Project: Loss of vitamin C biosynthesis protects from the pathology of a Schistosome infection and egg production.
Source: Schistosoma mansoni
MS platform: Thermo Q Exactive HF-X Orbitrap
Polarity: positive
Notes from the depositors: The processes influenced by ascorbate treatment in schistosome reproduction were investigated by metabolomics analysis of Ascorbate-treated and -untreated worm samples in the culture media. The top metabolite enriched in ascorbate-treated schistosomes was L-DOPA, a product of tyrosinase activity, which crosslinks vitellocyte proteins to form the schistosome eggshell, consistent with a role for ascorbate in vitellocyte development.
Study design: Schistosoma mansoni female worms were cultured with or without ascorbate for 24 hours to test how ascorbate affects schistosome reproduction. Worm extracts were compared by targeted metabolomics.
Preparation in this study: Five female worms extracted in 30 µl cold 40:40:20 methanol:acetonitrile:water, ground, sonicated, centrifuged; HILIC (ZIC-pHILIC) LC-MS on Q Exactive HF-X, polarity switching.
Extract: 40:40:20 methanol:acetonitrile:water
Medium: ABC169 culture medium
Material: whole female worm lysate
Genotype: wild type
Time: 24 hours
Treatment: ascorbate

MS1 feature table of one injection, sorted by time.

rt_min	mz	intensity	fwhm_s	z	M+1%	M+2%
12.65	404.175	7.9e4	11	-	-	-
12.65	346.981	6.9e4	9	-	-	-
12.67	446.119	3.6e5	144	-	-	-
12.67	72.044	1.1e5	17	-	-	-
12.67	590.424	9.3e4	44	-	-	-
12.67	313.175	7.8e4	15	-	-	-
12.67	391.283	7.1e4	33	-	-	-
12.67	167.081	6.7e4	11	-	-	-
12.67	340.950	6.4e4	9	-	-	-
12.69	160.901	1.6e5	7	-	-	-
12.69	124.039	1.1e5	32	-	-	-
12.69	299.060	6.6e4	13	-	-	-
12.71	175.114	9.1e5	22	-	-	-
12.71	183.061	9.4e4	41	-	-	-
12.71	159.095	6.4e4	11	-	-	-
12.75	88.021	8.7e4	18	-	-	-
12.77	144.982	3.3e5	23	-	-	-
12.77	113.071	3.3e5	13	-	-	-
12.77	175.133	2.6e5	14	-	-	-
12.77	175.103	2.6e5	7	-	-	-
12.77	172.116	1.3e5	39	-	-	-
12.77	175.138	1.3e5	21	-	-	-
12.77	213.159	1.0e5	24	-	-	-
12.77	202.180	1.0e5	48	-	-	-
12.77	138.055	8.6e4	14	-	-	-
12.77	279.092	7.1e4	14	-	-	-
12.77	87.092	6.9e4	12	-	-	-
12.79	175.115	7.9e5	16	-	-	-
12.79	175.131	3.1e5	7	-	-	-
12.79	175.105	2.5e5	8	-	-	-
12.79	346.331	2.5e5	21	-	-	-
12.79	126.102	1.6e5	20	-	-	-
12.79	310.200	1.4e5	43	-	-	-
12.79	81.070	9.5e4	13	-	-	-
12.79	239.148	9.3e4	26	-	-	-
12.79	82.065	9.1e4	29	-	-	-
12.79	213.123	8.6e4	54	-	-	-
12.79	428.035	6.4e4	21	-	-	-
12.79	77.806	6.0e4	12	-	-	-
12.81	194.117	3.9e5	58	-	-	-
12.81	383.217	1.3e5	34	-	-	-
12.81	212.089	1.2e5	10	-	-	-
12.81	154.044	1.1e5	25	-	-	-
12.81	121.065	6.5e4	7	-	-	-
12.83	355.069	2.0e5	67	-	-	-
12.83	339.970	7.7e4	7	-	-	-
12.85	369.121	1.6e5	28	-	-	-
12.85	212.101	1.5e5	28	-	-	-
12.85	299.977	1.4e5	27	-	-	-
12.85	465.143	1.0e5	12	-	-	-
12.85	382.043	9.6e4	9	-	-	-
12.85	120.102	8.8e4	38	-	-	-
12.85	111.074	8.1e4	36	-	-	-
12.85	213.094	6.5e4	21	-	-	-
12.86	128.070	8.4e5	144	-	-	-
12.86	175.077	3.4e5	8	-	-	-
12.86	252.143	1.3e5	31	-	-	-
12.86	173.134	9.9e4	18	-	-	-
12.86	182.081	7.4e4	6	-	-	-
12.88	112.075	1.0e5	20	-	-	-
12.88	562.342	6.7e4	18	-	-	-
12.90	95.085	7.5e4	10	-	-	-
12.90	158.081	6.5e4	22	-	-	-
12.90	211.107	5.9e4	20	-	-	-
12.92	155.154	6.0e4	9	-	-	-
12.94	198.123	7.6e4	62	-	-	-
12.94	121.065	7.5e4	38	-	-	-
12.94	214.099	6.4e4	17	-	-	-
12.94	448.115	5.0e4	9	-	-	-
12.96	230.139	1.0e5	27	-	-	-
12.96	136.087	9.9e4	15	-	-	-
12.96	503.376	5.1e4	14	-	-	-
12.96	77.875	3.7e4	12	-	-	-
12.98	307.018	6.9e4	17	-	-	-
12.98	270.148	6.4e4	14	-	-	-
13.00	104.992	9.5e4	125	-	-	-
13.00	207.017	8.8e4	22	-	-	-
13.00	111.044	6.5e4	9	-	-	-
13.00	263.027	3.9e4	8	-	-	-
13.02	124.087	2.7e5	14	-	-	-
13.02	186.123	2.3e5	25	-	-	-
13.02	502.372	1.9e5	23	-	-	-
13.02	178.122	1.2e5	17	-	-	-
13.02	150.112	9.0e4	7	-	-	-
13.02	156.113	7.3e4	61	-	-	-
13.02	257.149	6.4e4	18	-	-	-
13.02	93.045	6.1e4	18	-	-	-
13.02	206.077	6.1e4	13	-	-	-
13.02	344.227	5.7e4	44	-	-	-
13.02	459.349	3.9e4	10	-	-	-
13.04	78.956	1.8e5	51	-	-	-
13.04	145.097	7.9e4	20	-	-	-
13.04	279.092	6.6e4	50	-	-	-
13.04	127.050	6.1e4	20	-	-	-
13.04	204.994	5.4e4	7	-	-	-
13.06	225.405	9.2e4	34	-	-	-
13.06	338.882	4.3e4	13	-	-	-
13.08	195.122	9.4e4	16	-	-	-
13.08	164.091	6.7e4	13	-	-	-
13.08	141.065	5.7e4	42	-	-	-
13.08	148.060	4.5e4	16	-	-	-
13.10	189.134	3.4e5	23	-	-	-
13.10	140.002	9.7e4	31	-	-	-
13.10	212.038	7.3e4	22	-	-	-
13.10	139.050	6.1e4	31	-	-	-
13.11	127.123	1.3e5	8	-	-	-
13.11	101.071	9.4e4	51	-	-	-
13.11	100.039	4.9e4	20	-	-	-
13.11	95.043	4.8e4	85	-	-	-
13.11	300.201	4.4e4	8	-	-	-
13.11	356.069	4.3e4	16	-	-	-
13.13	131.081	2.0e5	69	-	-	-
13.13	130.159	1.0e5	13	-	-	-
13.13	113.090	9.2e4	18	-	-	-
13.13	75.100	5.6e4	63	-	-	-
13.15	297.081	7.0e4	24	-	-	-
13.15	166.107	5.8e4	29	-	-	-
13.15	347.334	5.8e4	24	-	-	-
13.15	175.107	5.4e4	5	-	-	-
13.15	140.107	5.3e4	12	-	-	-
13.15	137.071	4.9e4	27	-	-	-
13.15	228.232	4.7e4	5	-	-	-
13.19	128.953	3.5e5	36	-	-	-
13.19	428.036	5.0e4	14	-	-	-
13.19	186.076	4.0e4	8	-	-	-
13.21	80.948	6.7e4	17	-	-	-
13.21	322.077	6.6e4	46	-	-	-
13.23	118.065	6.4e4	36	-	-	-
13.23	299.060	5.9e4	20	-	-	-
13.23	142.086	5.2e4	10	-	-	-
13.27	136.021	1.7e5	55	-	-	-
13.27	175.162	8.0e4	22	-	-	-
13.27	256.983	7.9e4	64	-	-	-
13.27	448.116	7.3e4	39	-	-	-
13.27	262.977	4.6e4	12	-	-	-
13.29	202.107	7.5e4	39	-	-	-
13.29	388.126	5.7e4	29	-	-	-
13.29	545.997	4.6e4	9	-	-	-
13.31	72.044	6.0e4	9	-	-	-
13.31	98.071	4.8e4	17	-	-	-
13.33	111.055	4.4e5	79	-	-	-
13.33	340.950	7.3e4	69	-	-	-
13.33	156.080	6.2e4	15	-	-	-
13.33	206.066	5.7e4	9	-	-	-
13.33	127.050	5.7e4	29	-	-	-
13.33	348.070	4.7e4	14	-	-	-
13.35	239.105	5.8e5	5	-	-	-
13.35	96.063	2.1e5	16	-	-	-
13.35	132.076	8.2e4	15	-	-	-
13.35	204.995	8.0e4	17	-	-	-
13.35	148.096	7.9e4	38	-	-	-
13.35	158.081	7.1e4	64	-	-	-
13.35	157.074	6.8e4	13	-	-	-
13.35	166.051	6.7e4	7	-	-	-
13.35	93.045	6.6e4	25	-	-	-
13.35	164.091	5.8e4	13	-	-	-
13.35	166.053	5.5e4	6	-	-	-
13.35	222.054	4.7e4	25	-	-	-
13.37	171.112	1.6e6	70	-	-	-
13.37	74.096	1.5e6	138	-	-	-
13.37	106.086	5.4e5	19	-	-	-
13.37	152.047	2.3e5	7	-	-	-
13.37	167.081	6.3e4	69	-	-	-
13.37	156.040	5.2e4	74	-	-	-
13.38	89.071	1.3e5	203	-	-	-
13.38	89.079	8.7e4	39	-	-	-
13.38	148.060	8.5e4	17	-	-	-
13.38	157.097	4.9e4	15	-	-	-
13.38	772.274	4.6e4	10	-	-	-
13.38	263.027	3.8e4	25	-	-	-
13.40	295.102	1.6e5	17	-	-	-
13.40	145.097	6.0e4	28	-	-	-
13.40	314.146	4.9e4	21	-	-	-
13.40	165.065	4.6e4	9	-	-	-
13.42	119.089	1.7e6	5	-	-	-
13.42	104.107	5.4e5	5	-	-	-
13.42	118.063	2.2e5	14	-	-	-
13.42	518.315	5.1e4	9	-	-	-
13.42	213.094	4.3e4	6	-	-	-
13.44	190.107	6.5e4	30	-	-	-
13.44	244.190	5.6e4	13	-	-	-
13.44	228.063	3.9e4	16	-	-	-
13.44	81.033	3.9e4	16	-	-	-
13.46	375.936	2.6e5	103	-	-	-
13.46	248.058	1.1e5	13	-	-	-
13.46	438.839	6.6e4	14	-	-	-
13.46	148.039	5.9e4	8	-	-	-
13.46	170.096	5.2e4	16	-	-	-
13.48	144.927	3.0e5	72	-	-	-
13.48	468.853	1.6e5	45	1	27	-
13.48	139.111	5.1e4	9	-	-	-
13.48	136.075	5.0e4	17	-	-	-
13.50	214.099	6.0e4	22	-	-	-
13.50	178.035	3.3e4	5	-	-	-
13.52	445.118	1.2e6	147	-	-	-
13.52	452.879	2.0e5	89	-	-	-
13.52	496.867	5.7e4	15	-	-	-
13.52	228.232	5.3e4	10	-	-	-
13.52	190.071	4.7e4	15	-	-	-
13.52	150.058	3.6e4	6	-	-	-
13.52	545.997	3.4e4	8	-	-	-
13.54	447.115	2.5e5	54	-	-	-
13.54	70.066	5.2e4	16	-	-	-
13.54	375.902	5.1e4	10	-	-	-
13.54	418.892	4.7e4	28	-	-	-
13.54	536.858	4.4e4	10	-	-	-
13.54	166.053	3.8e4	8	-	-	-
13.54	370.982	3.6e4	8	-	-	-
13.56	155.081	7.0e4	17	-	-	-
13.56	236.148	5.9e4	85	-	-	-
13.56	297.081	5.1e4	14	-	-	-
13.56	224.063	3.6e4	10	-	-	-
13.56	470.850	3.6e4	13	-	-	-
13.58	124.087	2.4e5	28	-	-	-
13.58	117.102	8.0e4	59	-	-	-
13.58	269.107	7.9e4	82	-	-	-
13.58	94.065	5.6e4	10	-	-	-
13.58	235.080	5.5e4	17	-	-	-
13.58	239.138	5.3e4	32	-	-	-
13.58	118.095	5.2e4	16	-	-	-
13.58	322.909	4.3e4	17	-	-	-
13.58	194.102	4.1e4	9	-	-	-
13.58	190.049	4.0e4	7	-	-	-
13.58	298.993	3.4e4	15	-	-	-
13.60	187.037	1.9e5	81	-	-	-
13.60	100.039	5.3e4	22	-	-	-
13.60	142.086	4.6e4	9	-	-	-
13.60	271.226	3.5e4	10	-	-	-
13.62	155.154	5.8e4	53	-	-	-
13.62	540.329	4.9e4	13	-	-	-
13.62	175.090	4.2e4	19	-	-	-
13.64	82.065	8.2e4	32	-	-	-
13.64	156.073	7.3e4	7	-	-	-
13.64	347.334	5.3e4	12	-	-	-
13.64	186.029	4.5e4	22	-	-	-
13.64	206.991	4.3e4	14	-	-	-
13.64	153.064	4.0e4	8	-	-	-
13.64	166.050	3.8e4	16	-	-	-
13.64	92.070	3.7e4	10	-	-	-
13.64	300.201	3.6e4	13	-	-	-
13.64	119.082	3.2e4	15	-	-	-
13.64	169.097	3.2e4	10	-	-	-
13.64	188.092	2.8e4	8	-	-	-
13.65	151.096	5.5e4	27	-	-	-
13.65	80.948	5.4e4	13	-	-	-
13.65	122.084	4.9e4	7	-	-	-
13.65	75.055	4.5e4	15	-	-	-
13.65	584.354	4.3e4	9	-	-	-
13.67	562.342	4.2e4	10	-	-	-
13.69	154.044	5.8e4	29	-	-	-
13.69	265.007	5.6e4	42	-	-	-
13.69	158.153	5.5e4	41	-	-	-
13.69	228.064	4.9e4	12	-	-	-
13.69	118.095	4.1e4	15	-	-	-
13.69	241.154	3.7e4	10	-	-	-
13.69	76.076	3.4e4	8	-	-	-
13.71	281.967	2.1e5	97	-	-	-
13.71	221.016	1.1e5	65	-	-	-
13.71	211.107	7.1e4	17	-	-	-
13.71	274.993	6.7e4	81	-	-	-
13.71	216.011	5.6e4	60	-	-	-
13.71	149.071	4.9e4	17	-	-	-
13.71	338.883	4.8e4	13	-	-	-
13.73	430.087	1.8e5	6	-	-	-
13.73	209.153	6.2e4	21	-	-	-
13.73	117.066	3.4e4	8	-	-	-
13.75	257.967	8.2e4	44	-	-	-
13.75	262.888	6.4e4	10	-	-	-
13.75	313.175	6.3e4	47	-	-	-
13.75	391.283	6.2e4	21	-	-	-
13.75	322.077	4.6e4	16	-	-	-
13.77	257.932	2.9e5	13	-	-	-
13.77	166.051	5.3e4	13	-	-	-
13.77	228.232	5.2e4	36	-	-	-
13.77	392.873	3.6e4	13	-	-	-
13.79	226.179	2.2e5	69	-	-	-
13.79	421.172	9.7e4	17	-	-	-
13.79	213.094	4.3e4	15	-	-	-
13.81	257.149	6.4e4	43	-	-	-
13.81	111.074	6.2e4	27	-	-	-
13.81	157.073	5.6e4	30	-	-	-
13.81	170.117	5.5e4	22	-	-	-
13.81	129.074	3.3e4	8	-	-	-
13.83	156.080	5.5e4	14	-	-	-
13.83	205.048	5.4e4	28	-	-	-
13.83	344.227	4.5e4	16	-	-	-
13.83	354.284	3.8e4	8	-	-	-
13.85	428.035	5.1e4	43	-	-	-
13.85	94.065	4.5e4	42	-	-	-
13.85	386.153	3.0e4	15	-	-	-
13.87	293.988	9.4e4	49	-	-	-
13.87	88.021	8.1e4	31	-	-	-
13.87	138.055	6.4e4	10	-	-	-
13.87	199.039	5.2e4	20	-	-	-
13.87	262.977	4.8e4	53	-	-	-
13.87	120.080	3.7e4	16	-	-	-
13.87	158.092	3.5e4	8	-	-	-
13.89	464.142	2.4e5	127	-	-	-
13.89	157.097	5.7e4	25	-	-	-
13.89	297.959	5.1e4	22	-	-	-
13.89	230.247	4.9e4	34	-	-	-
13.89	96.922	4.4e4	6	-	-	-
13.89	296.925	4.0e4	10	-	-	-
13.89	591.427	3.6e4	14	-	-	-
13.89	552.832	3.2e4	9	-	-	-
13.91	402.178	3.3e5	148	-	-	-
13.91	250.177	2.9e4	12	-	-	-
13.93	385.152	1.7e5	116	-	-	-
13.93	346.981	9.6e4	41	-	-	-
13.93	95.085	8.2e4	47	-	-	-
13.93	388.126	5.7e4	23	-	-	-
13.93	554.814	4.0e4	10	-	-	-
13.93	518.315	3.0e4	7	-	-	-
13.94	370.981	5.7e4	25	-	-	-
13.94	156.080	5.4e4	16	-	-	-
13.94	433.330	4.5e4	6	-	-	-
13.94	150.057	3.7e4	14	-	-	-
13.94	129.070	3.5e4	19	-	-	-
13.94	204.086	3.4e4	6	-	-	-
13.96	404.176	7.3e4	39	-	-	-
13.96	214.099	6.2e4	22	-	-	-
13.96	331.044	5.9e4	96	-	-	-
13.96	118.094	5.2e4	14	-	-	-
13.96	418.891	5.0e4	29	-	-	-
13.96	83.049	3.4e4	7	-	-	-
13.98	454.814	6.4e4	66	-	-	-
13.98	156.990	4.6e4	6	-	-	-
13.98	80.948	4.6e4	15	-	-	-
14.00	124.087	2.1e5	23	-	-	-
14.00	224.062	5.1e4	35	-	-	-
14.00	235.080	4.1e4	14	-	-	-
14.00	140.107	3.3e4	8	-	-	-
14.02	185.050	1.4e5	49	-	-	-
14.02	221.084	1.4e5	49	-	-	-
14.02	405.198	1.4e5	58	-	-	-
14.02	414.320	1.2e5	66	-	-	-
14.02	239.027	1.0e5	6	-	-	-
14.02	333.168	8.5e4	36	-	-	-
14.02	297.081	7.4e4	30	-	-	-
14.02	132.076	7.2e4	6	-	-	-
14.02	190.107	5.9e4	24	-	-	-
14.02	76.076	5.8e4	29	-	-	-
14.02	239.138	5.8e4	34	-	-	-
14.02	634.450	5.4e4	51	-	-	-
14.02	376.936	3.6e4	16	-	-	-
14.02	194.102	3.6e4	15	-	-	-
14.02	186.081	3.5e4	36	-	-	-
14.02	156.041	3.4e4	12	-	-	-
14.04	203.060	2.1e5	79	-	-	-
14.04	313.175	5.7e4	32	-	-	-
14.04	393.947	5.3e4	65	-	-	-
14.06	118.122	6.4e5	322	1	6	-
14.06	390.876	1.7e5	82	-	-	-
14.06	189.073	9.8e4	61	-	-	-
14.06	212.152	8.1e4	25	-	-	-
14.06	186.039	5.5e4	21	-	-	-
14.06	166.051	5.3e4	27	-	-	-
14.06	186.076	5.1e4	32	-	-	-
14.06	244.190	5.1e4	38	-	-	-
14.06	420.318	4.8e4	17	-	-	-
14.06	161.050	4.8e4	17	-	-	-
14.06	406.850	4.5e4	9	-	-	-
14.08	375.902	4.6e4	7	-	-	-
14.10	239.105	2.0e5	5	-	-	-
14.10	125.107	1.5e5	37	-	-	-
14.10	118.110	1.1e5	24	-	-	-
14.10	212.153	7.0e4	34	-	-	-
14.10	205.047	6.9e4	32	-	-	-
14.10	154.044	6.0e4	13	-	-	-
14.10	180.044	5.0e4	9	-	-	-
14.10	168.068	4.8e4	12	-	-	-
14.12	111.091	9.5e4	60	-	-	-
14.12	314.146	4.6e4	34	-	-	-
14.12	297.959	3.2e4	8	-	-	-
14.14	166.107	5.0e4	56	-	-	-
14.14	210.997	4.4e4	39	-	-	-
14.14	96.922	3.5e4	10	-	-	-
14.16	212.101	1.6e5	23	-	-	-
14.16	225.403	6.8e4	23	-	-	-
14.16	156.080	5.2e4	9	-	-	-
14.16	136.075	5.1e4	41	-	-	-
14.16	158.154	4.7e4	27	-	-	-
14.16	119.084	3.2e4	9	-	-	-
14.18	198.000	2.5e5	104	-	-	-
14.18	298.943	2.2e5	81	-	-	-
14.18	212.098	1.5e5	17	-	-	-
14.18	280.983	1.2e5	56	-	-	-
14.18	109.101	6.7e4	22	-	-	-
14.18	145.133	6.4e4	32	-	-	-
14.18	242.174	3.6e4	12	-	-	-
14.18	117.066	3.6e4	14	-	-	-
14.20	258.021	7.6e4	35	-	-	-
14.20	118.065	6.5e4	37	-	-	-
14.20	572.825	4.9e4	14	-	-	-
14.20	250.037	4.5e4	12	-	-	-
14.20	322.076	4.4e4	21	-	-	-
14.20	160.096	4.4e4	5	-	-	-
14.20	123.080	3.8e4	14	-	-	-
14.20	545.998	3.5e4	6	-	-	-
14.21	197.016	8.5e4	35	-	-	-
